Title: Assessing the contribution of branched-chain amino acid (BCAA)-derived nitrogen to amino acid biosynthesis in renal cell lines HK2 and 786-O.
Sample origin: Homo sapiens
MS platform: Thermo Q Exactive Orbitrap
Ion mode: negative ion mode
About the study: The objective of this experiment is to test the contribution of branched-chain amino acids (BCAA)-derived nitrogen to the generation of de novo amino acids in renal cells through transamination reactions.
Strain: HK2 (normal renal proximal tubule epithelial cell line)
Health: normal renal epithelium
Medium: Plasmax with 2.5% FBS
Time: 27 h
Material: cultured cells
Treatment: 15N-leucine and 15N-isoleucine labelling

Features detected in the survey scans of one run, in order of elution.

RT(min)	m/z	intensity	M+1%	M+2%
10.27	96.977	3.0e5	-	-
10.27	195.905	2.7e5	-	-
10.27	162.960	2.4e5	-	-
10.27	184.967	1.8e5	-	-
10.27	391.907	5.7e4	-	-
10.30	228.931	2.8e5	-	-
10.30	156.943	2.0e5	-	-
10.30	188.939	1.3e5	-	-
10.30	262.907	9.5e4	-	-
10.30	222.764	9.3e4	-	-
10.30	196.902	7.9e4	-	-
10.30	400.867	7.3e4	-	-
10.30	258.920	6.2e4	-	-
10.30	328.878	6.2e4	-	-
10.32	116.928	8.3e5	-	-
10.32	105.936	6.2e5	-	-
10.32	114.056	3.4e5	10	-
10.32	334.895	1.1e5	-	-
10.32	222.914	8.9e4	-	-
10.32	350.860	8.3e4	-	-
10.32	140.978	7.3e4	-	-
10.34	233.924	2.7e5	15	-
10.34	234.921	1.9e5	-	-
10.36	173.957	8.8e5	-	-
10.36	174.954	5.5e5	-	-
10.36	272.883	5.1e5	-	-
10.36	310.901	2.8e5	-	-
10.36	167.851	2.4e5	-	-
10.36	155.946	1.6e5	-	-
10.36	292.891	1.5e5	-	-
10.36	404.104	1.0e5	-	-
10.36	94.993	9.7e4	-	-
10.36	330.861	9.7e4	-	-
10.36	207.829	9.5e4	-	-
10.36	211.133	8.6e4	-	-
10.36	456.004	8.4e4	-	-
10.36	94.983	6.4e4	-	-
10.36	311.901	6.1e4	-	-
10.38	170.996	6.8e5	-	-
10.38	235.953	5.2e5	-	-
